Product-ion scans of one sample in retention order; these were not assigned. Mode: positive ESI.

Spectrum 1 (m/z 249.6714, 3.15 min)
84.0710 111
86.0870 690
87.0891 65
110.0620 111
112.0787 78
116.0635 181
120.0750 60
129.0962 50
130.0907 91
140.0754 153
144.0751 98
158.0880 294
168.0757 80
172.0716 52
175.1143 999
176.1174 83
195.1088 54
199.1772 58

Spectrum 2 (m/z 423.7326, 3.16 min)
84.0711 405
86.0873 243
102.0463 257
110.0630 208
120.0737 641
129.0957 999
130.0793 224
136.0687 559
144.0606 190
147.1078 371
159.1060 176
175.1131 270
181.0912 164
189.0838 201
199.0665 253
275.2065 206
279.1323 215
328.1120 285

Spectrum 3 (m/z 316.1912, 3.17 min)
84.0342 148
84.0716 172
86.0871 999
102.0475 116
112.0787 119
115.0796 131
116.0631 378
120.0737 133
129.0952 321
130.0807 109
136.0695 114
140.0652 174
158.0860 340
175.1143 730
203.0990 273
227.0992 194
231.0944 148
269.1245 131

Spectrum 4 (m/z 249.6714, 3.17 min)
84.0708 85
86.0873 688
98.0510 38
110.0638 53
112.0789 96
115.0788 49
116.0630 153
120.0722 59
129.0957 62
130.0899 150
140.0755 96
144.0746 93
158.0876 222
168.0760 52
175.1145 999
176.1165 67
185.0977 48
195.1100 46

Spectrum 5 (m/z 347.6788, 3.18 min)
84.0345 75
84.0712 107
86.0867 136
91.0447 213
110.0629 60
116.0631 84
119.0418 174
120.0739 97
129.0959 179
136.0694 999
137.0727 112
147.0392 65
158.0880 142
175.1147 306
199.0686 61
215.1367 68
216.0933 66
288.2003 86

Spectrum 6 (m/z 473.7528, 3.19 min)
84.0351 261
84.0712 292
86.0865 391
115.0798 267
116.0630 375
129.0958 999
141.0959 339
147.1076 292
169.0939 483
173.1248 259
181.0925 253
185.0885 466
213.0847 369
215.1363 251
226.1165 439
226.1517 672
229.1522 698
284.1562 244

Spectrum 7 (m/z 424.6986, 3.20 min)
103.0461 46
115.0788 29
120.0736 999
121.0767 99
127.0434 25
129.0957 29
140.0754 50
158.0879 53
173.0508 67
175.1146 105
191.1140 116
231.0585 36
255.1429 213
256.1448 32
272.1694 56
288.0814 77
343.2074 145
344.2100 26

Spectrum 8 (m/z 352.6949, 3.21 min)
84.0347 336
84.0707 420
86.0868 877
116.0625 541
120.0733 899
129.0955 931
130.0789 394
136.0689 999
143.1128 754
147.1074 472
157.0565 280
159.1074 358
165.0495 283
166.0818 414
182.0768 329
201.1194 634
215.1349 239
258.1428 459

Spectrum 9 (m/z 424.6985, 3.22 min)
86.0871 41
103.0459 55
115.0787 30
120.0736 999
121.0767 99
129.0956 64
136.0698 76
140.0752 46
158.0869 48
173.0512 62
175.1142 99
191.1134 104
219.1111 30
255.1428 200
272.1695 58
288.0817 71
343.2088 128
344.2144 28

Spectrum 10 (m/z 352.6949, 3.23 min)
84.0357 293
84.0715 412
86.0868 646
102.0473 382
116.0637 200
120.0737 706
129.0949 999
130.0791 480
136.0694 677
141.0601 215
143.1121 675
147.1066 397
157.0551 340
165.0487 303
166.0798 370
182.0770 247
201.1186 503
258.1426 341

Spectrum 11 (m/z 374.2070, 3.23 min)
84.0346 300
84.0711 255
86.0870 999
104.0440 176
110.0627 196
116.0636 199
129.0954 600
130.0433 675
130.0815 278
136.0698 332
143.1120 177
147.0702 600
147.1074 262
157.1283 185
167.0776 270
175.1136 250
187.1395 325
199.1761 184

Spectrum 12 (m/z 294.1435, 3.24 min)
84.0706 43
86.0869 134
101.0625 46
103.0454 43
110.0639 52
120.0737 999
121.0776 62
129.0954 105
130.0800 38
136.0688 121
147.1081 36
149.0538 40
165.0498 50
166.0813 580
167.0842 52
175.1138 35
177.0980 108
223.1041 103

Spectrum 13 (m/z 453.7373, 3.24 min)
84.0341 52
86.0869 117
101.0622 50
102.0462 52
120.0736 999
121.0767 100
129.0590 79
129.0960 202
130.0795 60
147.1073 47
175.1138 70
207.1090 109
226.1164 72
233.1621 160
240.0960 142
258.1076 50
261.1548 109
372.1864 63

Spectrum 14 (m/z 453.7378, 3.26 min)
84.0348 87
84.0715 73
86.0868 155
101.0628 70
110.0632 68
120.0736 999
121.0772 124
129.0592 113
129.0952 230
130.0790 74
147.1066 75
207.1091 185
226.1167 99
233.1612 155
240.0944 155
244.1259 72
261.1552 100
372.1884 67

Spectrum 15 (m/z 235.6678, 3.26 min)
84.0711 460
85.0726 49
86.0866 999
87.0912 62
93.0369 35
98.0519 41
110.0631 100
112.0775 49
115.0793 48
116.0622 102
120.0731 63
129.0958 239
130.0797 357
147.1075 218
158.0860 82
175.1148 236
183.1465 40
226.1509 61

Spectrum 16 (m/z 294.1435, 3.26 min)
84.0348 41
84.0711 110
86.0868 181
101.0630 45
103.0468 50
110.0633 61
120.0736 999
121.0775 88
129.0952 137
130.0807 52
136.0691 135
147.1075 47
165.0503 44
166.0809 604
167.0846 55
175.1149 41
177.0969 156
223.1038 100

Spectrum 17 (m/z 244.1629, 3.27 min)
84.0340 103
84.0715 999
85.0747 101
86.0871 626
96.0718 103
110.0631 389
113.1014 83
116.0622 92
120.0731 116
129.0957 433
130.0784 456
138.0825 90
139.0790 123
141.0933 94
147.1087 166
156.0987 141
159.0860 95
175.1134 143

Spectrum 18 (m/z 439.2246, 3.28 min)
110.0638 999
116.0626 208
129.0959 252
136.0707 207
143.1119 532
162.0977 169
171.1077 164
171.1443 238
199.1040 320
203.0994 248
215.1359 792
221.1005 368
227.1000 663
244.1623 235
267.1076 272
356.1437 315
396.1508 219
424.1465 185

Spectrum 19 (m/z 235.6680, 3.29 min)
84.0708 212
86.0874 420
87.0893 30
93.0615 29
98.0527 42
103.0459 171
110.0640 154
116.0620 80
120.0733 999
121.0743 38
129.0963 152
130.0803 179
147.1062 140
156.1076 59
157.1273 42
158.0880 102
175.1138 278
176.1156 27

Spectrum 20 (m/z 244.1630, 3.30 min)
84.0357 135
84.0711 999
86.0864 726
110.0158 83
110.0632 422
113.0994 132
116.0630 111
120.0717 90
129.0952 711
130.0807 264
139.0786 101
141.0963 114
147.1076 413
156.0960 162
158.0898 88
170.0542 114
175.1138 154
201.1221 137

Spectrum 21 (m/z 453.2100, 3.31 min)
86.0876 81
110.0632 68
120.0735 999
121.0776 87
129.0954 154
136.0694 165
158.0883 59
173.0510 65
175.1146 198
177.0978 755
178.1004 86
205.0938 119
244.0913 52
255.1429 328
272.1693 122
288.0817 95
343.2078 270
359.1189 49

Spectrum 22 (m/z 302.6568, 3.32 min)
84.0337 67
84.0706 258
86.0876 325
110.0627 147
120.0742 144
129.0952 314
130.0585 143
130.0792 257
132.0743 145
136.0681 83
147.1070 194
158.0826 80
159.0865 999
160.0892 124
170.0563 89
175.1143 141
274.1834 56
288.1719 78

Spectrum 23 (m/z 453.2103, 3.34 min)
84.0335 114
86.0873 206
110.0638 232
120.0740 999
129.0956 322
136.0697 524
140.0750 109
143.1115 125
147.1070 128
158.0867 127
169.0924 111
173.0868 327
175.1142 245
177.0979 652
185.1607 108
205.0933 122
255.1436 302
343.2083 200

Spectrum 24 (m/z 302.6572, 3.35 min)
84.0351 222
84.0707 415
86.0868 999
110.0637 226
116.0644 93
120.0737 141
129.0955 726
130.0582 100
130.0809 360
132.0739 209
136.0687 182
141.0959 123
147.1082 270
158.0869 115
159.0864 864
160.0901 93
175.1139 218
209.0898 191

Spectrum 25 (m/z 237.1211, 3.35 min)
84.0353 37
84.0711 126
86.0877 101
93.0605 31
103.0467 196
110.0638 78
116.0618 33
119.0657 26
120.0739 999
121.0766 103
129.0952 75
130.0791 60
132.0720 23
147.1064 42
159.0856 28
175.1119 55

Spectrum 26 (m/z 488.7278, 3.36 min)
120.0735 999
121.0769 100
129.0589 49
140.0755 41
158.0874 40
173.0512 44
175.1145 129
177.0977 120
191.1140 60
205.0933 52
255.1430 287
256.1458 43
272.1701 94
276.1324 83
288.0811 82
343.2080 242
344.2110 46
458.2349 127

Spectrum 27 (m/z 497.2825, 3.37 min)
86.0871 641
101.0619 215
120.0739 502
129.0955 366
130.0794 999
136.0694 247
145.0550 424
157.0929 297
158.0883 249
159.0707 205
166.0815 438
173.1234 246
175.1072 849
185.0877 736
187.1404 769
203.0990 469
215.1358 253
223.1048 229

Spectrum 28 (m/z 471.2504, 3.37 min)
84.0713 231
86.0870 515
102.0466 249
110.0630 212
116.0634 215
129.0957 867
130.0791 194
136.0694 317
143.1117 232
157.0914 999
167.0762 199
173.1248 197
185.0879 710
187.1048 444
201.1203 235
244.1260 250
280.1630 199
417.2312 236

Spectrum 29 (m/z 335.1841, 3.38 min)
84.0346 259
84.0715 600
86.0870 658
102.0467 130
110.0638 335
120.0733 480
129.0591 139
129.0953 999
130.0802 445
136.0699 306
145.0926 132
147.1068 262
158.0871 162
159.1078 135
173.1234 144
175.1143 251
226.1179 145
240.1321 141

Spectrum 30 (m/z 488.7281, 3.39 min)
120.0735 999
121.0767 95
129.0587 59
140.0755 44
158.0876 48
173.0514 54
175.1147 121
177.0983 134
191.1134 57
205.0936 43
255.1428 256
256.1458 38
272.1698 80
276.1320 74
288.0818 77
343.2079 215
344.2091 39
458.2351 113

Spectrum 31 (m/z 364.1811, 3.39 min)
86.0867 120
102.0470 81
104.0444 140
110.0635 999
120.0735 177
129.0958 185
155.0872 589
173.0869 80
186.0838 148
221.1005 99
248.1112 94
249.0968 304
266.1225 566
267.1280 83
285.1551 112
288.1076 230
305.1346 312
323.1446 436

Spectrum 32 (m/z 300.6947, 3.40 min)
84.0348 219
84.0709 249
86.0865 999
110.0640 166
115.0793 110
116.0635 179
120.0729 79
127.0798 87
129.0951 363
130.0799 194
136.0695 81
147.1078 118
158.0867 253
173.1240 94
175.1145 377
187.1035 151
197.1247 106
214.1528 82

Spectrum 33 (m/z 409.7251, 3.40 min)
84.0712 272
86.0870 417
110.0634 225
120.0736 999
129.0955 563
130.0790 341
136.0662 256
147.1069 374
157.0922 124
157.1283 341
162.0346 154
167.0757 167
169.0926 105
173.1236 121
175.1158 135
185.1234 142
268.1288 108
294.1782 117

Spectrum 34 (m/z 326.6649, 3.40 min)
84.0343 141
84.0708 602
86.0866 767
110.0632 715
116.0629 235
120.0737 644
129.0950 999
130.0431 175
130.0798 336
136.0693 454
147.1062 197
155.0859 138
156.0732 162
158.0887 265
175.1154 260
187.1403 333
201.1164 162
209.0962 181

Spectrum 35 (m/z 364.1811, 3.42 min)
84.0347 104
84.0718 102
86.0864 158
102.0463 134
104.0447 148
110.0632 999
120.0734 241
129.0956 179
155.0869 544
186.0829 146
248.1121 107
249.0965 270
266.1226 528
285.1540 103
287.1238 110
288.1076 248
305.1349 316
323.1447 362

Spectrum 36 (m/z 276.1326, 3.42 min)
84.0716 96
86.0868 36
110.0629 85
118.0581 88
120.0739 94
129.0952 103
130.0586 61
130.0798 43
132.0739 118
136.0691 39
144.0737 121
146.0542 607
147.0577 81
159.0867 138
170.0539 95
188.0665 999
189.0691 99
205.0937 72

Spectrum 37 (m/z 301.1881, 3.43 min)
84.0353 181
84.0712 536
86.0871 999
110.0626 209
116.0631 200
120.0734 297
129.0578 118
129.0955 572
130.0798 425
136.0700 205
141.0966 237
143.1118 208
147.1064 271
158.0880 152
175.1124 341
183.1095 126
187.1050 174
201.1206 146

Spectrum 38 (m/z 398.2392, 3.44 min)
86.0869 999
116.0631 159
120.0737 106
129.0954 185
141.0963 292
158.0872 149
169.0926 192
175.1142 695
199.1042 195
199.1770 662
200.1792 102
227.1003 220
227.1721 181
269.1226 139
287.1331 130
341.1812 166
384.1862 387
385.1912 104

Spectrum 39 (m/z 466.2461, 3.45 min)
84.0349 373
84.0707 318
86.0870 999
102.0463 427
110.0636 647
120.0733 804
126.0839 359
129.0952 894
136.0693 714
143.1118 269
158.0886 284
173.0866 285
173.1241 965
175.1143 745
197.1250 561
201.1198 356
215.1348 617
374.2166 374

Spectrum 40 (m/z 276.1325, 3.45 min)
84.0712 107
86.0855 69
110.0634 112
118.0577 109
120.0745 97
129.0957 138
130.0580 61
132.0752 115
136.0699 63
144.0742 160
146.0546 546
147.0577 53
159.0863 172
170.0554 92
175.1147 45
188.0665 999
189.0696 156
205.0923 62

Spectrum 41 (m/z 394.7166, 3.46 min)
86.0871 999
110.0630 150
120.0734 149
129.0946 258
130.0802 120
136.0683 183
141.0956 225
143.1111 113
147.1070 116
158.0870 166
169.0931 119
173.1237 261
175.1141 473
187.1398 187
199.1039 171
199.1763 308
227.1002 216
384.1886 217

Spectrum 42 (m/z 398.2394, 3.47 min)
86.0869 999
116.0631 130
120.0740 129
129.0960 230
136.0693 100
141.0963 249
158.0873 119
169.0931 162
175.1140 552
187.1398 98
199.1040 204
199.1762 439
227.0997 221
227.1719 106
244.1263 109
287.1335 98
341.1799 102
384.1863 266

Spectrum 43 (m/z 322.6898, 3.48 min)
84.0710 143
86.0868 967
110.0628 271
112.0795 158
115.0794 154
116.0632 286
120.0737 342
129.0953 415
157.1279 153
158.0876 656
173.0876 211
175.1140 533
183.1086 229
201.1195 999
215.1113 346
229.1160 244
286.1484 205
303.1764 238

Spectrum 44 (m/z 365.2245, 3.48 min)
84.0352 200
84.0713 499
86.0871 999
110.0630 517
120.0735 461
129.0952 913
130.0804 384
136.0696 384
143.1118 294
147.1073 381
157.0924 260
158.0874 226
173.1245 327
175.1143 334
187.1031 280
188.0660 308
204.1301 260
215.0997 248

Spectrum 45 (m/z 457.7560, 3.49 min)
86.0870 999
102.0468 236
110.0634 176
116.0637 193
129.0949 451
136.0689 287
157.1281 227
158.0872 260
159.0722 175
172.0671 214
175.1146 424
185.1610 206
187.1406 182
197.1244 194
215.1360 936
229.1519 328
243.1069 340
243.1308 491

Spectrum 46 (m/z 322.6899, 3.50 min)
84.0711 181
86.0869 999
110.0635 427
115.0803 118
116.0632 336
120.0733 339
129.0957 265
156.0965 146
158.0874 622
172.1031 137
173.0883 167
175.1142 415
183.1090 182
201.1197 932
215.1100 282
229.1163 165
232.1370 138
303.1756 209

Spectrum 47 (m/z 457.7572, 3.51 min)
86.0872 999
120.0737 356
129.0958 789
130.0803 293
136.0693 339
147.1061 435
157.1285 559
158.0861 275
175.1146 487
185.1237 271
187.1037 522
187.1402 276
197.1251 308
207.1091 311
215.1356 788
229.1512 485
243.1308 330
244.1630 678

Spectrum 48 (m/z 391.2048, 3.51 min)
86.0872 639
102.0462 241
104.0451 457
110.0638 333
116.0630 310
120.0730 505
124.0791 277
129.0955 721
136.0693 999
141.0965 249
158.0928 682
169.0910 221
173.1237 243
175.1143 603
186.1196 389
188.0667 600
203.1189 312
214.1149 242

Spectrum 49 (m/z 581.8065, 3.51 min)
86.0869 304
110.0629 116
120.0734 127
129.0958 196
130.0440 95
136.0697 132
157.0925 241
173.1239 999
175.1138 173
183.1452 126
185.0877 230
201.1201 472
211.1431 82
242.1478 97
244.0910 103
259.1420 90
282.1419 127
478.2639 94

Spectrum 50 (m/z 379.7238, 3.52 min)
84.0716 160
86.0869 999
102.0465 235
110.0632 358
120.0735 599
129.0954 358
158.0869 418
175.1141 703
185.1606 284
197.1249 182
213.0851 164
215.1361 460
231.0952 246
243.1325 234
246.1539 176
259.0899 186
271.1750 180
288.2012 494

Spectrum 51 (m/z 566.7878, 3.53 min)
84.0711 331
86.0877 308
104.0446 231
110.0632 275
129.0957 999
130.0784 219
146.0577 300
147.1072 289
174.0530 233
201.1195 254
226.1171 301
239.1121 373
244.1266 329
257.1573 352
258.1436 549
275.1682 230
343.1620 340
566.7855 301

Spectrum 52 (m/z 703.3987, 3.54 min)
86.0874 107
129.0956 188
199.0675 125
217.0782 180
242.1461 111
245.0744 169
257.1581 135
258.1418 209
270.1440 138
275.1681 161
288.1511 168
298.1389 399
316.1485 686
317.1536 122
374.1571 120
388.2539 259
429.2335 209
703.3985 999

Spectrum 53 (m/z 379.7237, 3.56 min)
84.0345 129
84.0712 203
86.0867 855
110.0633 442
120.0732 352
128.1013 122
129.0955 398
136.0698 391
150.0520 120
158.0872 180
159.0878 165
165.0484 149
173.1244 999
175.1140 248
185.1614 123
201.1194 138
215.1351 225
288.2011 151

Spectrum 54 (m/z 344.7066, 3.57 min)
84.0706 517
86.0870 999
110.0639 306
116.0630 251
120.0734 378
129.0959 869
130.0437 366
130.0801 314
141.0965 186
147.1078 318
169.0923 258
171.1071 183
187.1030 189
187.1396 658
201.1192 310
215.1353 177
229.1143 181
244.1628 471

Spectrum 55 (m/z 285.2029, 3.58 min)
84.0713 449
86.0870 762
87.0893 60
110.0637 168
120.0733 262
129.0955 682
130.0794 674
132.0957 57
136.0711 88
143.1110 55
147.1067 839
183.1460 70
185.1606 165
199.1765 114
209.1241 83
226.1525 164
244.1626 999
245.1672 84

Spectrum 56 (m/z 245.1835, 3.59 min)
84.0705 212
85.0761 25
86.0872 999
87.0898 49
93.0603 25
104.0462 25
110.0623 55
112.0793 32
116.0631 25
120.0730 290
121.0773 22
128.1008 25
129.0952 111
130.0557 27
130.0792 122
147.1073 68
175.1129 26
185.0949 22

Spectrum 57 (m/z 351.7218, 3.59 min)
84.0714 391
86.0870 999
110.0631 146
120.0734 182
129.0957 852
130.0797 275
136.0689 731
143.1123 201
147.1075 352
158.0864 148
173.1236 172
175.1141 393
183.1450 123
197.1253 132
215.1362 419
216.1332 121
234.1423 259
349.1829 167

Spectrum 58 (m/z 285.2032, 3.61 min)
84.0710 683
86.0868 916
87.0903 83
110.0628 151
120.0737 200
129.0956 601
130.0800 793
131.0822 67
136.0703 85
147.1070 778
185.0884 64
185.1597 131
199.1778 121
209.1265 68
211.1419 59
226.1522 194
244.1627 999
245.1669 95

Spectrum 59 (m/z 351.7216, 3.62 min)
84.0710 400
86.0871 999
110.0636 405
116.0634 194
120.0726 673
129.0959 718
130.0817 290
136.0698 930
147.1056 276
158.0883 202
169.1288 144
173.1235 254
175.1136 533
183.1437 182
201.1200 236
206.0903 163
215.1353 179
338.1791 161

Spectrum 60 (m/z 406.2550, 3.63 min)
84.0711 366
86.0871 999
110.0637 135
120.0733 457
129.0958 833
130.0806 214
136.0696 371
141.0961 645
147.1069 186
155.0762 188
157.1277 253
169.0923 717
173.1240 173
185.1604 505
201.1192 168
204.1304 477
301.1492 207
318.1756 303

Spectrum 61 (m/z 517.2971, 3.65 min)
86.0867 999
129.0959 545
136.0695 511
159.1074 397
173.0870 326
173.1241 624
185.1246 335
186.0831 563
186.1198 637
187.1023 431
187.1400 435
197.1246 520
201.1196 483
215.1358 475
268.1267 354
269.1223 540
283.1378 330
287.1343 400

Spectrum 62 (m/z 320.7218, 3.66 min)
84.0712 353
86.0874 498
110.0630 75
113.0627 69
120.0732 231
129.0957 476
130.0797 386
143.1120 585
147.1072 589
171.1088 85
175.1136 80
183.1464 64
185.1603 135
199.1765 105
213.1561 64
226.1530 189
244.1626 999
245.1663 128

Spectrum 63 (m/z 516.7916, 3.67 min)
86.0870 999
129.0949 340
136.0695 317
142.1169 300
145.0915 273
147.1074 277
157.1281 333
167.0767 304
173.0878 425
173.1239 283
185.1246 327
187.1035 392
187.1397 590
197.1244 795
215.1351 353
268.1271 426
268.1644 370
286.1384 372

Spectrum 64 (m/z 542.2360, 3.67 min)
86.0872 72
110.0633 999
129.0956 95
136.0696 118
173.1240 70
179.0873 70
181.1038 124
209.0991 184
221.0998 111
239.1115 174
249.0961 559
250.0992 81
267.1071 944
268.1094 122
310.1487 107
338.1451 326
413.1931 73
542.2355 141

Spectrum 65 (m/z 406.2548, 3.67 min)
84.0715 222
86.0872 965
110.0636 142
120.0735 999
121.0769 136
129.0960 474
130.0793 230
136.0698 290
141.0957 205
143.1117 793
144.1148 225
147.1063 217
169.0915 198
171.1081 169
173.1242 282
185.1610 134
187.1389 142
233.1539 136

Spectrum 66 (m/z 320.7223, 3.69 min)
84.0712 329
86.0870 504
110.0634 56
120.0738 220
129.0956 445
130.0798 445
143.1118 677
147.1069 598
148.1110 44
171.1080 89
183.1438 58
185.1599 112
199.1758 112
209.1252 65
213.1560 44
226.1517 191
244.1629 999
245.1670 120

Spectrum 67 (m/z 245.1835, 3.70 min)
84.0364 54
84.0716 257
86.0868 999
87.0894 72
91.0463 47
103.0432 38
110.0636 210
120.0734 231
129.0954 176
130.0570 37
130.0801 57
132.0952 38
156.0721 36
175.1135 76

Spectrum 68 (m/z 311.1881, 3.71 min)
84.0709 107
86.0870 456
110.0635 999
111.0654 60
120.0735 226
127.0252 79
129.0957 132
136.0800 93
138.0607 65
157.1274 240
162.0975 323
163.0987 59
166.0563 302
181.1037 255
207.1200 183
209.0994 213
235.1157 566
236.1189 88

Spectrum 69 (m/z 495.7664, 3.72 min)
110.0635 999
120.0737 459
143.1118 756
169.1289 806
171.1077 307
197.1250 416
199.1043 355
221.0997 324
227.0998 473
267.1074 301
328.2222 294
331.1682 648
356.1438 476
396.1503 287
410.7136 313
424.1459 324
465.2095 436
493.2045 685

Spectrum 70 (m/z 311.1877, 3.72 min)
84.0362 103
84.0712 197
86.0869 536
103.0459 73
110.0634 999
111.0650 86
120.0730 333
129.0958 251
130.0791 144
136.0759 123
157.1281 242
162.0974 295
166.0561 355
175.1146 129
181.1028 288
207.1215 166
209.0998 276
235.1156 595

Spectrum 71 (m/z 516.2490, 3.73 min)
86.0871 733
102.0464 387
120.0730 487
129.0958 999
136.0704 449
143.1121 261
157.1285 318
171.1073 321
173.1244 399
183.1089 414
185.1239 281
187.1033 537
201.1188 450
212.0986 568
213.0842 362
226.1163 346
229.1156 396
302.1487 859

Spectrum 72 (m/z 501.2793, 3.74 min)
86.0869 459
120.0735 118
129.0954 185
130.0793 116
147.1068 120
173.1238 999
201.1201 132
215.1357 147
243.1325 166
258.1429 137
276.1548 98
282.1077 172
300.1177 695
301.1204 107
316.1491 100
385.2075 216
401.2195 171
413.2026 197

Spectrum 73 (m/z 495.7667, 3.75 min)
86.0870 423
110.0636 999
120.0737 603
129.0959 437
136.0702 536
143.1118 819
169.1289 923
171.1080 297
197.1252 455
199.1049 298
215.1361 303
227.1002 470
229.1513 278
331.1677 454
356.1454 396
424.1466 296
465.2101 414
493.2041 598

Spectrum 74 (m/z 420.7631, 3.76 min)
86.0869 999
120.0738 200
127.0799 208
129.0955 416
130.0794 187
136.0695 211
147.1070 295
155.0759 807
187.0671 168
199.1769 462
218.1468 295
256.1263 177
284.1223 962
285.1257 147
300.1542 169
307.6791 140
369.2132 163
397.2074 224

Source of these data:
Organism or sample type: Kyphosus hawaiiensis
Instrument: maXis
Preparation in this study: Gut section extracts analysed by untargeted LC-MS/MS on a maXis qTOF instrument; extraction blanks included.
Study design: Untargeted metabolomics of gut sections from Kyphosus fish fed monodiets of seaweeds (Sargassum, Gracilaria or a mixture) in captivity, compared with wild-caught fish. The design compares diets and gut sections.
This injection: treatment: wild diet; setting: wild-caught; material: gut (foregut or midgut)
Data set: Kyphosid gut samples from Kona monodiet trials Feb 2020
